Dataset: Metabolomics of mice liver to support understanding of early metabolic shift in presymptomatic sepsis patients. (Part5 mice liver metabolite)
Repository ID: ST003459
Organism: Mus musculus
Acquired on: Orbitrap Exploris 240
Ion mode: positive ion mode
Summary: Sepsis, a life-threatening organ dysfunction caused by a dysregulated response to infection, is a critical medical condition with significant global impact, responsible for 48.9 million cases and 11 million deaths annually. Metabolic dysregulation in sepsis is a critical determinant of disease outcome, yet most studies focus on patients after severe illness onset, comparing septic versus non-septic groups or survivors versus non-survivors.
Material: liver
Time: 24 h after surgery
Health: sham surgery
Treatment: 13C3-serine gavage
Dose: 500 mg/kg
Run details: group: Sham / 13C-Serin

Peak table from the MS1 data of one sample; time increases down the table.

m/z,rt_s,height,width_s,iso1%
729.435,428,5.0e5,3,187
796.789,428,4.3e5,3,139
770.116,428,3.5e5,3,-
729.266,428,3.4e5,3,-
726.751,428,2.6e5,3,-
229.227,429,9.7e5,3,-
555.356,429,5.4e5,3,-
229.143,429,4.3e5,3,-
335.134,429,4.1e5,3,-
366.176,429,3.4e5,3,-
777.420,429,2.9e5,4,-
845.131,429,2.8e5,3,-
724.400,429,2.7e5,3,-
888.058,429,2.1e5,4,-
168.138,429,2.0e5,3,-
332.197,429,9.4e5,3,-
675.467,429,6.4e5,3,-
675.567,429,5.6e5,3,-
750.294,429,5.2e5,3,88
896.749,429,4.0e5,3,-
750.853,429,3.5e5,3,-
169.122,429,3.3e5,6,-
173.117,429,2.2e5,6,-
844.078,429,2.2e5,3,-
241.141,429,2.0e5,3,-
146.118,430,8.6e5,7,-
750.517,430,7.1e5,3,-
750.406,430,6.7e5,3,-
577.367,430,6.1e5,3,-
716.831,430,5.8e5,3,67
806.312,430,5.3e5,3,-
675.368,430,3.7e5,4,-
107.085,430,3.6e5,6,-
750.741,430,3.1e5,3,-
223.130,430,2.7e5,3,-
844.208,430,2.6e5,3,-
84.960,430,2.3e5,79,-
74.060,430,2.1e5,33,-
81.070,430,1.8e5,6,-
688.888,431,1.5e6,3,69
959.551,431,1.5e6,3,-
799.293,431,1.3e6,3,75
959.753,431,1.2e6,3,-
395.227,431,8.3e5,3,-
811.300,431,7.2e5,3,114
227.175,431,6.0e5,3,-
373.245,431,5.9e5,3,-
378.239,431,5.8e5,3,-
599.381,431,5.8e5,3,-
716.721,431,5.5e5,4,-
782.619,431,5.3e5,3,110
685.253,431,4.7e5,3,-
716.944,431,4.4e5,3,-
702.491,431,4.3e5,3,-
806.186,431,3.9e5,4,86
697.895,431,3.4e5,4,-
808.448,431,2.9e5,3,124
749.777,431,2.9e5,3,-
645.351,431,2.9e5,3,-
699.878,431,2.7e5,3,-
698.144,431,2.6e5,3,-
632.342,431,1.9e5,3,-
959.351,431,1.7e6,3,-
685.395,431,1.3e6,3,-
959.150,431,1.2e6,3,-
696.390,431,1.2e6,2,77
698.412,431,1.1e6,3,119
685.826,431,1.1e6,3,-
756.750,431,9.0e5,3,-
811.467,431,8.9e5,3,-
685.969,431,8.4e5,3,-
839.979,431,7.6e5,6,164
959.953,431,7.1e5,3,-
733.173,431,6.5e5,3,-
782.785,431,6.2e5,3,92
344.254,431,5.8e5,3,-
733.062,431,5.8e5,3,71
621.394,431,5.4e5,3,-
806.435,431,4.9e5,6,-
958.952,431,4.8e5,3,-
842.720,431,4.0e5,3,134
757.084,431,3.8e5,3,134
742.426,431,3.6e5,3,114
695.544,431,3.5e5,3,-
921.498,431,3.2e5,3,-
707.380,431,3.0e5,3,-
702.379,431,3.0e5,6,-
717.057,431,2.8e5,4,-
660.058,431,2.0e5,3,-
111.092,431,1.7e5,31,-
672.383,432,1.2e6,3,-
840.227,432,1.2e6,3,71
672.584,432,1.2e6,4,-
672.784,432,8.1e5,3,-
629.366,432,6.3e5,3,-
672.182,432,5.8e5,3,-
672.986,432,5.6e5,3,-
842.972,432,4.9e5,3,-
417.250,432,4.1e5,3,-
738.448,432,4.0e5,4,-
